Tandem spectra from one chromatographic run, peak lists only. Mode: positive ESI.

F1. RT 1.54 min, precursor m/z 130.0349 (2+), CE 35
71.941   7, 74.998   5, 77.501   14, 86.506   100, 87.008   5, 89.009   11, 95.511   14, 98.014   77,
98.516   5, 109.522   32, 112.967   86, 153.993   14

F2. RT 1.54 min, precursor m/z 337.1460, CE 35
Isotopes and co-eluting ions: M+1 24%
59.061   100, 103.076   4, 279.093   19

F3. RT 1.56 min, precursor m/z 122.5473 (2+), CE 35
56.050   7, 56.966   100, 58.505   4, 67.511   11, 70.013   11, 76.516   6, 79.018   53, 80.050   5,
80.948   40, 81.054   7, 81.071   4, 81.521   12, 82.053   9, 87.659   5, 87.662   6, 88.024   35,
90.526   35, 97.992   4, 99.532   23, 100.025   5, 102.034   16, 104.071   10, 105.034   5, 111.039   17,
122.547   8

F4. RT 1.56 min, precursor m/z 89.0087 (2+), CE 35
53.401   8, 55.388   9, 62.129   10, 69.481   9, 69.605   9, 70.578   9, 72.045   100, 73.253   10,
75.772   9, 91.749   11, 91.863   36, 98.751   10, 110.201   10, 112.543   10, 131.614   9

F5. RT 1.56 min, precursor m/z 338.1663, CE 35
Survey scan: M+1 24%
59.061   29, 60.082   100, 130.933   6, 148.943   4, 171.959   5, 219.057   16, 279.093   73, 280.096   5

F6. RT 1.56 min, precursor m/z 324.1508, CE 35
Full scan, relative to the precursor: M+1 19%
201.046   5, 219.057   20, 279.093   100

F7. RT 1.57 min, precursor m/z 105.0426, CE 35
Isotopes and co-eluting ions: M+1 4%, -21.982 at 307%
64.016   100

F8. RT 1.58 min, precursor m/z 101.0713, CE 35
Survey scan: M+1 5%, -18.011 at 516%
60.045   100

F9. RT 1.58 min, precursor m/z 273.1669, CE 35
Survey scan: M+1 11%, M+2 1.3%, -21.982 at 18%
64.016   1, 273.167   100

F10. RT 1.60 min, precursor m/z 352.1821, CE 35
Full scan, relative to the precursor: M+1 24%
74.097   100, 279.093   24

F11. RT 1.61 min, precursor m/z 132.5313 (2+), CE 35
72.081   100, 73.065   4, 86.061   5, 88.504   6, 89.003   6, 91.055   10, 98.007   6, 100.011   7,
100.510   12, 111.519   7, 112.018   8, 117.960   7

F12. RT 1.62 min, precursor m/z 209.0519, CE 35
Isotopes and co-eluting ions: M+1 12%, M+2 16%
103.983   6, 121.993   18, 126.999   9, 140.004   6, 145.009   100, 163.020   52, 168.025   75, 186.036   26,
209.052   18

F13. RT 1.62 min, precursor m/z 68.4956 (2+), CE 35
50.231   39, 51.072   33, 51.815   38, 53.462   38, 54.987   40, 56.153   39, 58.224   40, 62.376   42,
70.165   45, 77.906   40, 87.662   79, 87.666   100, 87.668   45, 87.671   59, 91.862   82, 91.864   86,
131.335   51, 134.962   43

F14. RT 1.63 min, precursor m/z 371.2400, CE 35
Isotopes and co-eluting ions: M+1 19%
74.097   1, 80.948   1, 184.034   4, 185.042   25, 186.050   1, 217.014   2, 230.109   1, 261.073   3,
262.081   4, 268.263   1, 294.053   27, 329.193   10, 371.240   100

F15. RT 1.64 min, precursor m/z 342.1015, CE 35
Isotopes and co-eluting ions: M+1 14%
301.075   100, 342.101   15

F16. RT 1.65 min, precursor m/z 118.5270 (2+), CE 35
58.066   15, 59.050   4, 60.045   100, 72.045   6, 72.081   25, 73.048   6, 74.097   7, 86.035   5,
100.040   6, 100.112   69, 101.116   5

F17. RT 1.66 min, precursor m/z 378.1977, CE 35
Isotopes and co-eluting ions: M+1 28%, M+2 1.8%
100.112   10, 201.046   4, 219.057   20, 279.093   100

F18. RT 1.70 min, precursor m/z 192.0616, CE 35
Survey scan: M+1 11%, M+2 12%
68.983   6, 82.014   11, 86.993   10, 100.025   23, 105.004   8, 110.009   18, 118.035   5, 123.040   11,
128.019   100, 146.030   18, 151.035   85, 169.046   9, 170.066   4, 192.061   5

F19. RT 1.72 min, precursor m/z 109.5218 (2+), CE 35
53.099   43, 62.041   40, 62.044   39, 62.064   43, 67.529   45, 69.045   95, 70.441   46, 73.750   52,
74.731   46, 80.007   41, 87.655   100, 89.095   52, 95.249   54, 100.554   51, 102.949   57, 112.967   62,
120.111   43, 131.107   53, 136.324   49, 209.409   61

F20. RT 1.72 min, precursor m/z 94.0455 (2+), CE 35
52.779   52, 61.630   57, 69.397   75, 70.990   64, 87.658   100, 87.661   79, 103.116   62, 105.458   70,
109.228   59, 110.090   65, 111.747   59, 131.359   67, 131.441   89, 146.485   74, 158.951   90, 159.341   60,
182.455   63, 182.620   68

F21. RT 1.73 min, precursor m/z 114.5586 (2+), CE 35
62.025   7, 71.030   94, 71.530   10, 73.532   7, 74.061   53, 74.097   100, 80.035   21, 82.538   80,
83.038   10, 91.543   10, 94.046   48, 94.546   5, 100.025   10, 123.040   5

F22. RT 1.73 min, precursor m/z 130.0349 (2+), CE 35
71.941   8, 74.998   6, 77.501   13, 86.506   100, 87.008   4, 89.009   11, 95.511   15, 98.014   76,
98.516   5, 109.522   36, 112.967   95, 153.993   18

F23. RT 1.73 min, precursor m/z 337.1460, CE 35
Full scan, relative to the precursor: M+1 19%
59.061   100, 279.093   19

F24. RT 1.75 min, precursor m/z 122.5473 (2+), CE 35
53.632   6, 56.966   100, 62.043   6, 76.516   8, 79.018   57, 80.050   11, 80.948   60, 81.053   12,
81.521   13, 82.053   16, 87.657   17, 88.024   33, 90.526   56, 91.028   7, 91.543   9, 93.961   6,
99.531   49, 100.635   6, 102.034   15, 104.071   16, 109.135   6, 109.153   6, 110.276   8, 110.342   8,
111.039   13, 122.547   7, 130.148   6, 131.234   7, 133.890   6, 135.649   6, 149.246   6, 149.355   6,
158.797   7, 180.792   6, 195.867   8, 196.123   7

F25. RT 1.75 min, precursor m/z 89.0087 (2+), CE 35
53.805   13, 61.820   12, 66.237   16, 68.005   12, 70.588   14, 70.691   15, 72.045   100, 73.006   13,
81.052   14, 91.863   50, 99.052   14, 110.064   17, 113.202   15, 117.013   15, 125.798   14, 126.496   14,
128.248   14, 128.600   14, 131.223   14, 131.445   15, 138.367   14, 144.722   18, 158.609   16, 158.783   18

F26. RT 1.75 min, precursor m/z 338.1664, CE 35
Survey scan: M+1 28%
59.061   31, 60.082   100, 130.933   5, 171.959   4, 219.057   16, 279.093   77, 280.096   6

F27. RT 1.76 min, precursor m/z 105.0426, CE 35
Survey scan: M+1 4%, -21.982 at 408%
64.016   100

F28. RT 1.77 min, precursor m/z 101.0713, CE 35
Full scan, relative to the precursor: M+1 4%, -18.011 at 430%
60.045   100

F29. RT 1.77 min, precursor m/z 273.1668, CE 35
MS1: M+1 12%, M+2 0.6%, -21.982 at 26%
64.016   1, 273.167   100

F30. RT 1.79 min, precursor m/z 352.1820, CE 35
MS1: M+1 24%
74.097   100, 219.057   6, 279.093   22

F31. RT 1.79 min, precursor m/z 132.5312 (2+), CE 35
72.081   100, 86.061   6, 88.504   7, 89.002   7, 91.055   5, 100.012   9, 100.510   9, 111.519   5,
112.018   11, 117.960   5, 140.975   5

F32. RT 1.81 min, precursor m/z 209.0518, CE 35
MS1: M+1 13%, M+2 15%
103.983   9, 121.993   27, 126.999   8, 140.004   10, 145.009   100, 163.020   50, 168.025   69, 186.036   24,
209.052   15

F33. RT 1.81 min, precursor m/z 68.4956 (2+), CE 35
50.069   33, 52.979   32, 62.043   35, 65.209   35, 70.559   32, 80.893   34, 87.657   43, 87.661   59,
91.862   100, 93.951   34, 100.676   38, 131.354   38

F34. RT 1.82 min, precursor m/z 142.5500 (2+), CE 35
56.966   50, 60.045   34, 61.008   4, 61.029   37, 67.511   6, 70.013   22, 79.018   95, 81.521   20,
88.024   64, 90.526   100, 99.531   55, 100.042   4, 100.112   4, 101.116   8, 102.034   69, 102.092   60,
111.039   40, 111.549   5, 120.555   4, 122.547   20

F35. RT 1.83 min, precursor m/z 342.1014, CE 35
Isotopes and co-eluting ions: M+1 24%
301.075   100, 342.101   17

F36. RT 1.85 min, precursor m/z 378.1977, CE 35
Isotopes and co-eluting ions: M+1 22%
100.112   10, 201.046   6, 219.057   29, 279.093   100

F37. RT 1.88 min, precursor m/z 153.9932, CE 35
71.941   12, 89.003   7, 90.001   9, 99.007   4, 112.018   8, 112.967   10, 113.017   18, 113.108   100,
117.960   5, 119.957   6, 133.033   5, 135.970   4

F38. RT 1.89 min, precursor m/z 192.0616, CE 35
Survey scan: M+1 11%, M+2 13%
68.983   7, 82.014   13, 86.993   11, 100.025   24, 105.004   9, 110.009   19, 118.035   6, 123.040   11,
128.019   100, 146.030   18, 151.035   78, 169.046   7, 170.066   4, 192.062   5

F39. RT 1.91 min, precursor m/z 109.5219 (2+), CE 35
61.298   11, 61.934   11, 62.124   14, 64.859   11, 66.091   11, 69.045   83, 70.617   11, 71.941   21,
74.998   12, 76.631   12, 77.172   12, 79.090   14, 86.506   44, 87.654   31, 87.656   18, 94.546   13,
98.014   18, 109.522   25, 112.967   100, 126.172   14, 130.990   17, 131.294   15, 159.070   13

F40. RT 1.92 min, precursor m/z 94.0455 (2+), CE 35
53.413   40, 53.810   34, 54.035   100, 54.119   36, 57.904   46, 63.218   36, 67.209   38, 68.779   37,
70.477   35, 71.030   90, 76.588   39, 80.252   45, 81.044   51, 82.538   83, 84.496   42, 87.657   82,
87.661   65, 87.663   82, 90.391   45, 91.864   46, 107.928   47, 110.333   37, 124.496   48, 126.763   42,
130.348   43, 187.990   38

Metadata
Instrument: Thermo Q Exactive Orbitrap
Study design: Retinal metabolite changes in transgenic Xenopus laevis after optic nerve crush injury, compared with sham surgery and uninjured contralateral controls. Retinas were sampled 12 and 27 days after injury, with pooled retinas per sample.
Sample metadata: run type: blank
Study: Metabolomic analysis of Axon Regeneration in Xenopus laevis Retina
